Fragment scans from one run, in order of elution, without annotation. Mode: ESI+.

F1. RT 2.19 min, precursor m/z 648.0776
#1 105.0337 999
#2 109.0288 109
#3 195.9819 93
#4 197.9610 101
#5 212.9846 96
#6 215.9715 114
#7 223.9766 107
#8 235.9768 148
#9 236.9845 123
#10 237.9920 88
#11 248.9845 84
#12 253.9866 150
#13 261.9917 105
#14 262.9998 341
#15 265.9873 105
#16 290.9948 150
#17 321.0052 108
#18 339.0168 192

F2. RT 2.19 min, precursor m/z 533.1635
#1 65.0239 54
#2 65.0275 94
#3 98.1363 19
#4 100.9007 20
#5 105.0338 188
#6 137.0605 17
#7 167.0694 21
#8 191.0309 22
#9 205.0473 89
#10 249.0734 24
#11 292.7259 19
#12 296.9119 21
#13 302.2902 20
#14 304.7764 22
#15 349.0924 27
#16 405.6827 22
#17 515.1514 133
#18 533.1634 999

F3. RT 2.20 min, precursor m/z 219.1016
#1 129.0700 132
#2 131.0855 298
#3 134.9561 45
#4 141.0698 185
#5 157.0647 181
#6 158.0728 82
#7 159.0803 295
#8 169.0644 128
#9 170.0730 58
#10 174.0676 528
#11 175.0751 135
#12 186.0676 122
#13 189.0910 999
#14 190.0945 85
#15 191.1067 66
#16 192.9617 61
#17 201.0910 402
#18 219.1014 405

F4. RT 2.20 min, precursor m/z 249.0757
#1 53.0393 55
#2 69.0341 218
#3 81.0340 999
#4 97.0288 60
#5 99.0444 60
#6 105.0338 873
#7 106.0370 44
#8 109.0287 435
#9 123.0442 55
#10 127.0392 43
#11 159.0803 61
#12 161.0595 72
#13 187.0753 43
#14 249.0753 104

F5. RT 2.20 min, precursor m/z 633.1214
#1 64.9161 549
#2 97.0294 103
#3 105.0336 999
#4 123.0443 640
#5 197.0120 419
#6 239.0230 133
#7 245.0052 114
#8 245.0280 130
#9 263.0251 149
#10 300.0904 113
#11 323.0442 176
#12 387.9227 116
#13 408.2948 116

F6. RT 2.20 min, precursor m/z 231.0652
#1 55.0186 243
#2 71.0133 113
#3 81.0340 104
#4 105.0338 999
#5 106.0374 46
#6 109.0287 207
#7 129.0699 67
#8 147.0804 58
#9 157.0646 94
#10 160.0522 49
#11 161.0596 398
#12 175.0754 191
#13 185.0597 446
#14 186.0630 45
#15 189.0539 62
#16 203.0704 270
#17 213.0546 346
#18 231.0651 411

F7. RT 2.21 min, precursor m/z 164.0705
#1 105.0338 101
#2 123.0442 650
#3 123.0804 42
#4 137.0596 101
#5 164.0705 999

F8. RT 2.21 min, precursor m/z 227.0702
#1 55.0186 93
#2 105.0338 36
#3 129.0701 31
#4 153.0699 68
#5 157.0648 105
#6 167.0701 22
#7 171.0804 67
#8 181.0648 152
#9 185.0598 82
#10 199.0754 143
#11 209.0597 470
#12 210.0631 49
#13 227.0702 999

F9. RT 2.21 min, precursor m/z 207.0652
#1 57.0342 92
#2 79.0548 78
#3 85.0289 142
#4 105.0338 999
#5 106.0371 47
#6 123.0442 115
#7 149.0597 72
#8 161.0596 107
#9 177.0546 100

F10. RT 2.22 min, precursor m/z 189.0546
#1 55.0186 24
#2 63.9205 33
#3 91.0546 39
#4 105.0338 129
#5 105.0702 155
#6 115.0545 91
#7 133.0649 239
#8 143.0493 25
#9 160.0520 76
#10 161.0597 539
#11 162.0627 38
#12 189.0546 999

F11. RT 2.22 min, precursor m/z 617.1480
#1 105.0338 354
#2 123.0442 182
#3 145.0261 45
#4 193.0108 56
#5 229.0318 999
#6 249.0756 79
#7 289.0681 204

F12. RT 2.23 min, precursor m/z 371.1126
#1 55.0186 43
#2 85.0289 67
#3 105.0339 999
#4 123.0445 105
#5 147.0440 43
#6 149.0602 40
#7 159.0443 51
#8 161.0599 87
#9 175.0755 48
#10 177.0551 51
#11 185.0601 73
#12 189.0549 115
#13 203.0703 55
#14 213.0550 49

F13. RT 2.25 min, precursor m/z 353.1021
#1 63.9009 48
#2 71.0134 88
#3 105.0338 999
#4 160.0520 53
#5 161.0597 284
#6 185.0598 94
#7 187.0390 143
#8 203.0703 129
#9 213.0546 59
#10 231.0651 145

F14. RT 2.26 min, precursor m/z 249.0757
#1 53.0394 61
#2 69.0342 229
#3 81.0341 999
#4 97.0288 45
#5 99.0445 76
#6 105.0339 894
#7 106.0373 42
#8 109.0288 455
#9 123.0445 59
#10 127.0393 44
#11 161.0597 70
#12 249.0759 114

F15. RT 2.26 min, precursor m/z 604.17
#1 105.0339 108
#2 123.0442 62
#3 215.0527 999
#4 216.0561 108
#5 289.0681 65

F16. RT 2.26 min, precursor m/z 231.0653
#1 55.0186 241
#2 71.0134 113
#3 81.0341 86
#4 105.0339 999
#5 106.0372 43
#6 109.0287 213
#7 129.0699 57
#8 147.0804 58
#9 157.0649 104
#10 159.0439 42
#11 160.0519 76
#12 161.0598 426
#13 175.0754 204
#14 185.0598 428
#15 189.0546 84
#16 203.0704 244
#17 213.0548 348
#18 231.0653 373

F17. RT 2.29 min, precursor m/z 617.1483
#1 105.0337 207
#2 123.0441 139
#3 229.0317 999
#4 249.0764 64
#5 289.0678 115

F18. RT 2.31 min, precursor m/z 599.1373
#1 105.0338 261
#2 123.0442 181
#3 211.0213 999
#4 249.0759 68
#5 289.0685 148

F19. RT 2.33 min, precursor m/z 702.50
#1 229.8682 7
#2 702.4963 999

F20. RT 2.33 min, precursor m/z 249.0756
#1 53.0393 57
#2 69.0341 210
#3 81.0340 999
#4 97.0288 47
#5 99.0444 53
#6 105.0338 878
#7 106.0370 42
#8 109.0287 417
#9 123.0442 62
#10 127.0392 42
#11 161.0596 107
#12 175.0753 44
#13 185.0597 59
#14 203.0706 42
#15 249.0755 113

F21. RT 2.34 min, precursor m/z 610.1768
#1 81.0340 68
#2 85.0289 125
#3 97.0288 90
#4 103.0393 96
#5 105.0338 999
#6 109.0286 122
#7 123.0442 536
#8 127.0390 104
#9 249.0757 206

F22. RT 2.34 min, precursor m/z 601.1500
#1 105.0338 207
#2 123.0442 122
#3 211.0212 46
#4 213.0369 999
#5 249.0757 54
#6 289.0683 100

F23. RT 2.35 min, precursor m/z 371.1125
#1 85.0288 66
#2 105.0337 999
#3 123.0441 118
#4 159.0440 54
#5 161.0597 77
#6 175.0754 49
#7 177.0546 54
#8 185.0594 63
#9 187.0390 40
#10 189.0544 136
#11 203.0703 51
#12 213.0546 58

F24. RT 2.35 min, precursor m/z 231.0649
#1 55.0185 469
#2 67.0185 92
#3 71.0133 263
#4 81.0339 122
#5 105.0337 999
#6 109.0285 190
#7 129.0697 110
#8 147.0803 136
#9 157.0647 201
#10 160.0520 115
#11 161.0595 846
#12 175.0751 360
#13 185.0595 845
#14 186.0631 74
#15 189.0545 125
#16 203.0701 568
#17 213.0544 718
#18 231.0649 502

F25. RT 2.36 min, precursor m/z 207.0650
#1 57.0342 95
#2 79.0547 84
#3 85.0288 130
#4 105.0337 999
#5 106.0371 51
#6 123.0441 118
#7 149.0596 72
#8 161.0595 106
#9 177.0546 103

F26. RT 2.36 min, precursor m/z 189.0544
#1 91.0546 43
#2 105.0337 135
#3 105.0701 153
#4 115.0543 90
#5 133.0647 245
#6 143.0491 32
#7 160.0518 75
#8 161.0595 523
#9 162.0627 28
#10 189.0544 999

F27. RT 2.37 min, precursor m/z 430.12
#1 105.0340 215
#2 116.9566 23
#3 123.0443 38
#4 135.1326 21
#5 152.1571 22
#6 162.0287 168
#7 163.0364 57
#8 164.0708 90
#9 165.0548 49
#10 289.0672 139
#11 355.0143 25
#12 399.1063 31
#13 430.1189 999

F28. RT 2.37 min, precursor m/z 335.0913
#1 105.0338 999
#2 129.0699 57
#3 157.0649 66
#4 185.0598 127
#5 213.0546 723
#6 214.0586 50

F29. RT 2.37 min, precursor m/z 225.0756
#1 57.0343 54
#2 73.0291 66
#3 85.0290 133
#4 103.0395 138
#5 105.0339 999
#6 106.0372 45
#7 123.0444 72

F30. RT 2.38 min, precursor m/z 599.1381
#1 105.0339 361
#2 109.0288 50
#3 123.0443 179
#4 127.0391 46
#5 145.0262 48
#6 211.0215 999
#7 212.0250 40
#8 249.0759 89
#9 289.0686 231
#10 411.1068 40

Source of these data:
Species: Euphorbiaceae
Mass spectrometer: Q-Exactive Plus
Preparation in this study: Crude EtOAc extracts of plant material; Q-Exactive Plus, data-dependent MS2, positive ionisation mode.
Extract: ethyl acetate
Method: Q-Exactive Plus, ddMS2, positive mode
Setting: New Caledonia
Material: plant crude extract
Project: New Caledonian Euphorbiaceae part1
